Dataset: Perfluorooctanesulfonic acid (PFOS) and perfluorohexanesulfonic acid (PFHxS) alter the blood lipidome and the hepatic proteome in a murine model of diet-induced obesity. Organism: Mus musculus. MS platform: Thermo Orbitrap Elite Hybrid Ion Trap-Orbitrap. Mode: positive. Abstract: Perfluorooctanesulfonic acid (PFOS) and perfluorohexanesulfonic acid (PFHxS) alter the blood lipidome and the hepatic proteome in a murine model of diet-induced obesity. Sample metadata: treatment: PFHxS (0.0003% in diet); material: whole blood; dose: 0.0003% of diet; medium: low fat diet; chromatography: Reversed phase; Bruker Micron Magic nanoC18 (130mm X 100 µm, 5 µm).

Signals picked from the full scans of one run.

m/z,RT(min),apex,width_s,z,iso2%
580.122,1.45,3.4e5,72,-,-
577.126,1.51,3.2e6,104,1,-
1079.303,1.51,4.8e5,59,-,-
815.213,1.56,4.3e6,112,1,48
1091.276,1.56,8.9e5,80,1,-
1059.251,1.56,8.0e5,101,-,-
1094.275,1.56,4.8e5,80,-,-
576.410,1.56,4.2e5,15,-,-
687.182,1.56,3.2e5,43,-,-
688.939,1.56,2.8e5,15,-,-
855.206,1.61,1.4e7,56,1,-
929.224,1.61,7.7e6,94,1,66
707.169,1.61,7.4e6,104,-,-
857.184,1.61,1.4e6,31,1,53
521.118,1.61,1.3e6,59,1,23
667.176,1.61,9.9e5,87,1,-
1060.250,1.61,9.2e5,97,1,-
984.236,1.61,5.3e5,43,-,-
679.155,1.61,4.3e5,37,-,-
727.143,1.61,3.9e5,75,-,-
530.138,1.61,3.9e5,51,-,-
487.093,1.61,3.8e5,60,-,-
532.384,1.61,3.5e5,18,-,-
698.663,1.61,3.5e5,31,-,-
986.271,1.61,3.4e5,37,-,-
697.453,1.61,2.8e5,16,-,-
654.124,1.61,2.6e5,118,-,-
639.072,1.61,2.4e5,62,-,-
781.187,1.67,8.3e6,46,1,45
913.193,1.67,4.9e6,53,1,61
858.204,1.67,3.4e6,56,1,19
575.126,1.67,3.3e6,43,1,-
985.233,1.67,1.3e6,53,1,69
594.157,1.67,7.7e5,100,-,-
395.062,1.67,7.1e5,28,-,-
747.573,1.67,6.6e5,101,-,-
741.388,1.67,4.2e5,114,-,-
849.235,1.67,4.0e5,40,-,-
543.301,1.67,3.4e5,52,-,-
623.041,1.67,3.1e5,50,-,-
811.603,1.67,3.1e5,82,-,-
943.240,1.67,2.9e5,52,1,-
871.219,1.67,2.7e5,28,-,-
677.176,1.67,2.5e5,27,-,-
559.131,1.71,3.1e8,15,1,36
429.089,1.71,4.0e7,28,1,19
563.124,1.71,6.8e6,15,1,-
399.251,1.71,3.1e6,18,1,-
536.165,1.71,1.8e6,47,-,-
563.074,1.71,1.5e6,66,1,27
400.985,1.71,1.4e6,38,1,-
373.081,1.71,1.3e6,24,-,-
524.371,1.71,1.2e6,80,1,-
359.064,1.71,1.0e6,12,-,-
647.165,1.71,9.8e5,66,1,-
604.354,1.71,8.5e5,54,1,-
544.106,1.71,6.5e5,12,-,-
543.157,1.71,6.2e5,18,-,-
637.093,1.71,4.9e5,114,1,-
772.584,1.71,4.8e5,108,-,-
357.049,1.71,4.7e5,31,-,-
721.184,1.71,4.5e5,47,-,-
433.082,1.71,4.4e5,37,-,-
565.053,1.71,4.2e5,56,-,-
608.385,1.71,4.0e5,70,-,-
1014.302,1.71,3.9e5,62,-,-
476.307,1.71,3.8e5,51,-,-
795.203,1.71,3.0e5,14,-,-
355.070,1.76,1.1e8,15,1,17
554.176,1.76,5.8e7,18,1,25
445.120,1.76,3.8e7,48,1,17
373.098,1.76,3.0e7,15,1,5
519.139,1.76,2.0e7,35,1,21
376.259,1.76,1.7e7,21,1,-
537.149,1.76,9.1e6,18,1,20
415.037,1.76,8.0e6,47,1,17
398.241,1.76,5.3e6,24,1,-
359.028,1.76,5.0e6,41,1,16
373.104,1.76,3.8e6,12,1,-
374.097,1.76,3.6e6,15,-,-
489.055,1.76,3.4e6,54,1,21
358.066,1.76,2.3e6,15,-,-
393.286,1.76,1.8e6,25,1,-
779.229,1.76,1.7e6,50,-,-
475.003,1.76,1.2e6,68,1,-
505.087,1.76,1.2e6,66,1,27
558.169,1.76,9.8e5,25,-,-
560.327,1.76,7.8e5,54,-,-
431.068,1.76,7.7e5,48,-,-
549.022,1.76,6.5e5,68,1,-
387.193,1.76,6.2e5,27,-,-
852.230,1.76,5.8e5,31,-,-
418.995,1.76,5.6e5,51,-,-
564.359,1.76,5.1e5,66,-,-
653.124,1.76,5.0e5,107,-,-
449.113,1.76,4.4e5,48,-,-
357.013,1.76,4.0e5,18,-,-
535.134,1.76,4.0e5,57,-,-
1160.340,1.76,3.9e5,31,1,85
756.552,1.76,3.7e5,114,-,-
543.099,1.76,3.4e5,34,-,-
581.102,1.76,3.1e5,54,-,-
385.117,1.76,3.1e5,18,-,-
723.182,1.76,2.8e5,46,-,-
709.148,1.80,4.6e6,18,1,34
467.102,1.80,1.7e6,32,1,21
529.139,1.80,1.3e6,47,-,-
704.193,1.80,1.1e6,15,1,52
581.113,1.80,6.5e5,28,-,-
439.125,1.80,5.3e5,55,-,-
853.229,1.80,5.1e5,28,1,-
520.333,1.80,4.6e5,66,-,-
669.155,1.80,3.8e5,43,-,-
573.164,1.80,3.2e5,38,-,-
1062.253,1.80,3.0e5,40,-,-
765.156,1.86,1.1e7,53,1,42
857.204,1.86,7.1e6,56,-,-
980.277,1.86,7.0e6,47,1,72
782.567,1.86,3.9e6,121,1,8
462.147,1.86,1.6e6,28,1,-
1078.299,1.86,1.4e6,100,-,-
1056.272,1.86,1.4e6,56,1,102
830.546,1.86,8.1e5,16,-,-
648.380,1.86,7.9e5,63,-,-
742.494,1.86,7.7e5,16,-,-
716.229,1.86,7.6e5,51,1,44
692.406,1.86,7.3e5,63,-,-
1130.292,1.86,7.1e5,53,1,83
786.521,1.86,6.9e5,16,-,-
698.468,1.86,5.8e5,19,-,-
637.305,1.86,4.9e5,16,-,-
747.450,1.86,4.6e5,16,-,-
736.432,1.86,4.5e5,63,-,-
848.235,1.86,4.2e5,50,-,-
515.123,1.86,4.1e5,51,-,-
703.574,1.86,3.8e5,66,-,-
434.170,1.86,3.3e5,34,-,-
531.135,1.86,3.2e5,35,-,-
389.112,1.86,2.9e5,38,-,-
1235.360,1.86,2.5e5,49,-,-
760.201,1.91,3.7e7,37,1,47
850.250,1.91,3.0e7,35,1,53
633.150,1.91,1.9e7,54,1,26
908.238,1.91,1.7e7,41,1,61
628.195,1.91,1.4e7,35,1,28
998.287,1.91,1.3e7,41,1,73
924.269,1.91,1.2e7,53,1,58
776.232,1.91,8.5e6,53,1,44
573.147,1.91,6.7e6,42,1,23
1146.324,1.91,6.3e6,59,1,100
1054.296,1.91,5.5e6,50,1,68
1220.343,1.91,5.3e6,53,1,104
1086.321,1.91,2.1e6,53,1,89
649.145,1.91,2.0e6,29,1,-
494.173,1.91,1.6e6,48,1,19
642.210,1.91,1.5e6,44,1,32
775.594,1.91,1.4e6,59,1,-
579.105,1.91,1.2e6,47,1,-
864.266,1.91,1.1e6,38,1,54
545.079,1.91,1.0e6,48,1,-
1294.362,1.91,9.7e5,59,1,-
644.189,1.91,9.7e5,26,-,-
619.098,1.91,8.3e5,38,1,-
938.284,1.91,8.1e5,41,1,71
1012.303,1.91,7.2e5,41,1,-
790.247,1.91,6.9e5,44,1,43
780.228,1.91,6.7e5,47,1,-
537.165,1.91,6.3e5,47,-,-
477.146,1.91,5.8e5,48,-,-
545.116,1.91,5.8e5,44,-,-
502.125,1.91,5.3e5,70,-,-
508.188,1.91,5.1e5,44,-,-
595.153,1.91,5.1e5,80,-,-
982.256,1.91,4.6e5,62,1,-
731.218,1.91,3.9e5,22,-,-
516.301,1.91,3.7e5,70,-,-
874.572,1.91,3.6e5,29,-,-
918.188,1.91,3.6e5,47,-,-
513.144,1.91,3.0e5,41,-,-
780.458,1.91,3.0e5,56,-,-
693.208,1.91,2.9e5,17,-,-
996.308,1.91,2.9e5,25,-,-
775.216,1.91,2.7e5,26,-,-
568.191,1.97,7.9e6,32,1,22
593.157,1.97,1.7e6,100,-,-
700.234,1.97,1.4e6,26,1,30
808.583,1.97,7.6e5,66,1,-
609.152,1.97,6.3e5,23,-,-
693.708,1.97,5.3e5,32,2,-
931.203,1.97,4.9e5,26,1,-
699.163,1.97,3.5e5,17,-,-
768.551,1.97,3.5e5,66,-,-
546.353,2.02,6.7e5,44,-,-
926.247,2.02,6.0e5,20,1,61
702.213,2.09,5.4e6,63,1,36
611.168,2.09,5.5e5,35,1,-
539.210,2.09,4.9e5,57,-,-
774.216,2.09,4.4e5,32,-,-
589.141,2.09,3.3e5,44,-,-
584.356,2.09,2.9e5,20,-,-
499.128,2.14,1.3e7,70,1,17
603.157,2.14,1.1e6,23,1,31
621.136,2.14,1.1e6,13,2,-
395.098,2.14,4.1e5,24,-,-
455.066,2.14,3.2e5,24,-,-
534.254,2.14,3.1e5,24,-,-
610.312,2.14,2.3e5,20,-,-
587.327,2.14,2.1e5,21,-,-
547.118,2.19,2.4e6,13,2,-
575.096,2.19,1.2e6,17,1,27
436.089,2.19,9.1e5,17,2,-
584.127,2.19,8.8e5,13,2,-
510.108,2.19,7.7e5,13,-,-
501.078,2.19,7.4e5,17,-,-
465.083,2.19,5.9e5,13,2,-
391.064,2.19,5.7e5,17,-,-
473.099,2.19,3.8e5,14,-,-
649.115,2.19,3.5e5,14,1,-
511.607,2.19,3.0e5,10,-,-
469.081,2.30,9.7e6,17,1,18
409.175,2.30,8.0e5,57,-,-
478.329,2.37,2.4e5,18,-,-
351.091,2.37,1.0e5,11,-,-
359.063,2.37,1.0e5,11,-,-
393.297,2.71,3.7e4,20,1,-
393.083,2.71,1.7e4,32,-,-
850.251,2.98,2.3e4,10,1,49
834.220,2.98,1.4e4,10,1,49
610.184,3.11,2.2e4,40,1,29
462.147,3.11,1.6e4,21,-,-
536.165,3.14,4.0e4,35,1,24
467.102,9.72,1.7e4,324,1,-
477.231,19.25,1.6e4,15,1,-
521.257,20.05,2.7e4,12,1,5
499.275,20.05,2.0e4,13,1,4
516.302,20.05,1.9e4,13,1,4
476.307,20.20,1.5e4,12,1,-
543.301,20.77,5.7e4,12,1,4
560.328,20.77,5.3e4,12,1,5
565.283,20.77,4.9e4,12,1,4
520.333,20.90,2.2e4,13,1,4
525.288,20.90,1.6e4,10,1,-
503.306,20.90,1.6e4,13,1,-
604.354,21.40,7.8e4,12,1,5
587.327,21.42,7.0e4,10,1,5
609.309,21.42,5.3e4,10,1,5
564.359,21.54,3.2e4,10,1,4
547.332,21.54,2.2e4,13,1,5
569.314,21.54,1.6e4,14,1,5
648.380,22.00,1.3e5,11,1,6
631.354,22.00,8.1e4,11,1,5
653.335,22.00,5.9e4,11,1,7
519.139,22.04,5.1e4,1149,1,23
608.385,22.09,4.1e4,12,1,6
591.359,22.09,2.4e4,12,1,7
447.117,22.09,2.2e4,1332,-,-
692.406,22.52,7.2e4,12,1,7
675.380,22.52,3.4e4,12,1,7
697.361,22.52,2.5e4,12,1,8
652.411,22.65,1.8e4,11,1,7
736.432,23.00,3.4e4,11,1,8
719.406,23.00,1.5e4,11,1,11
780.459,23.45,1.9e4,10,1,10
501.291,23.77,1.6e4,15,2,-
523.304,24.12,2.6e4,16,2,-
531.817,24.12,1.7e4,16,2,-
545.317,24.42,3.8e4,17,2,-
553.830,24.46,2.6e4,15,2,-
567.330,24.72,5.3e4,19,2,-
575.843,24.72,3.8e4,17,2,-
578.321,24.72,2.1e4,19,2,-
589.343,24.98,6.7e4,15,2,-
597.856,24.98,4.3e4,15,2,-
600.334,24.98,2.5e4,15,2,-
608.847,25.03,1.4e4,16,2,-
611.356,25.29,8.2e4,13,2,-
619.870,25.29,5.1e4,13,2,-
622.347,25.29,2.7e4,16,2,-
630.860,25.29,1.6e4,16,2,-
633.369,25.51,5.6e4,17,2,-
641.883,25.51,3.7e4,15,2,-
644.360,25.51,1.8e4,13,2,-
655.382,25.75,4.4e4,15,2,-
663.896,25.78,2.6e4,15,2,-
677.396,26.01,2.4e4,15,2,-
685.909,26.01,1.4e4,18,2,-
413.077,27.85,1.4e4,20,1,-
523.114,30.07,1.6e4,14,1,5
462.147,30.96,2.0e4,1013,-,-
559.131,31.55,2.3e4,10,1,19
503.107,32.98,4.7e4,314,1,27
536.165,32.98,4.7e4,403,1,23
610.184,33.26,2.8e4,304,-,-
467.102,33.44,6.7e4,78,-,-
468.102,33.63,1.6e4,78,-,-
393.298,33.83,7.7e4,27,1,2
414.269,33.83,1.8e4,57,-,-
437.193,33.89,1.6e4,101,-,-
554.175,33.96,2.8e4,101,1,20
359.028,34.02,1.6e5,149,1,17
441.152,34.13,4.7e4,15,1,-
413.074,34.20,7.2e4,155,-,-
463.131,34.20,5.2e4,32,1,15
487.093,34.26,9.7e4,111,1,14
412.094,34.30,2.1e5,149,-,-
413.091,34.30,9.9e4,150,-,-
415.051,34.30,7.7e4,50,-,-
365.170,34.30,1.8e4,12,-,-
531.129,34.37,1.4e4,14,1,-
486.113,34.45,5.3e5,134,-,-
488.110,34.45,6.5e4,116,-,-
425.157,34.54,8.2e4,13,1,-
427.186,34.75,4.4e5,35,1,2
405.204,34.75,1.7e5,50,1,1
449.167,34.75,2.1e4,30,1,-
504.118,34.75,2.0e4,13,1,-
487.110,35.04,3.3e5,127,-,-
560.131,35.08,1.2e5,106,-,-
415.051,35.10,7.4e4,12,1,12
561.128,35.15,6.1e4,103,1,-
524.370,35.23,5.2e4,119,1,3
506.360,35.26,5.0e4,105,1,4
533.096,35.33,2.0e4,14,1,-
425.157,35.38,1.3e5,12,1,-
427.193,35.38,7.0e4,13,1,-
485.112,35.52,1.2e6,136,-,-
409.163,35.52,2.7e5,13,1,-
387.181,35.52,3.3e4,13,1,-
373.099,35.52,3.0e4,82,-,-
358.067,35.55,7.0e4,101,-,-
376.259,35.99,6.2e6,19,1,3
398.241,35.99,2.7e6,22,1,3
393.286,35.99,8.1e4,10,1,1
773.491,35.99,5.3e4,10,1,10
751.509,35.99,1.8e4,10,1,-
414.215,35.99,1.6e4,15,1,10
768.535,35.99,1.6e4,10,1,11
616.175,36.26,1.2e5,16,1,5
463.131,36.35,1.5e4,74,1,20
469.081,36.39,1.6e5,180,-,-
488.110,36.39,5.8e4,74,-,-
423.142,36.39,2.6e4,17,1,-
471.078,36.39,2.2e4,87,1,-
513.230,36.46,8.4e4,16,1,-
409.176,36.61,1.3e6,17,1,2
387.194,36.61,9.1e5,13,1,1
461.212,36.61,2.2e4,13,-,-
453.173,36.67,7.2e4,10,1,-
437.193,36.72,1.8e5,14,1,-
470.082,36.72,4.4e4,84,-,-
415.211,36.72,3.6e4,14,1,-
415.069,36.85,1.5e4,60,-,-
373.256,36.89,1.8e4,11,-,-
559.131,36.96,3.2e5,232,1,26
605.549,36.96,3.1e4,169,-,-
754.615,36.96,2.1e4,230,-,-
539.210,37.03,4.0e5,16,1,3
534.254,37.03,3.9e4,16,1,-
517.227,37.03,2.2e4,16,1,-
359.239,37.15,2.6e4,15,1,-
489.070,37.15,2.5e4,90,1,16
599.265,37.22,2.9e4,12,1,-
782.566,37.22,2.0e4,200,-,-
413.074,37.53,1.5e5,15,1,12
625.245,37.61,5.4e4,12,1,5
753.612,37.74,5.2e4,228,-,-
357.277,37.74,3.6e4,15,1,-
415.282,37.74,2.6e4,15,1,-
762.590,37.74,1.9e4,250,-,-
561.110,38.09,4.8e4,140,1,20
418.995,38.18,1.5e4,199,1,-
413.074,38.26,3.3e4,12,-,-
352.340,38.44,1.9e4,110,-,-
488.092,38.50,4.6e4,15,-,-
760.584,38.56,2.1e5,250,1,-
786.599,38.56,3.8e4,248,-,-
409.115,38.65,3.5e4,89,1,-
402.964,38.87,2.8e4,215,1,-
487.092,38.99,1.7e5,11,1,14
544.339,39.05,2.1e4,41,1,5
421.233,39.14,3.4e5,13,1,2
399.251,39.14,1.8e5,13,1,1
577.133,39.19,3.3e4,9,1,5
411.094,39.47,1.5e6,19,1,22
389.112,39.47,1.9e4,10,1,15
628.194,39.95,2.3e4,45,1,-
633.150,40.14,2.3e5,60,1,28
429.089,41.13,5.0e6,36,1,28
485.112,41.13,1.6e6,16,1,20
445.120,41.13,6.8e5,18,1,20
503.107,41.13,4.6e5,33,1,16
359.028,41.13,4.4e5,16,1,14
559.131,41.13,3.5e5,58,1,19
760.584,41.13,3.5e5,38,-,-
489.055,41.13,3.1e5,46,1,16
373.098,41.13,3.0e5,38,-,-
1038.270,41.13,1.5e5,16,1,53
1037.269,41.13,1.4e5,18,-,-
889.231,41.13,1.4e5,16,1,61
963.250,41.13,8.2e4,18,-,-
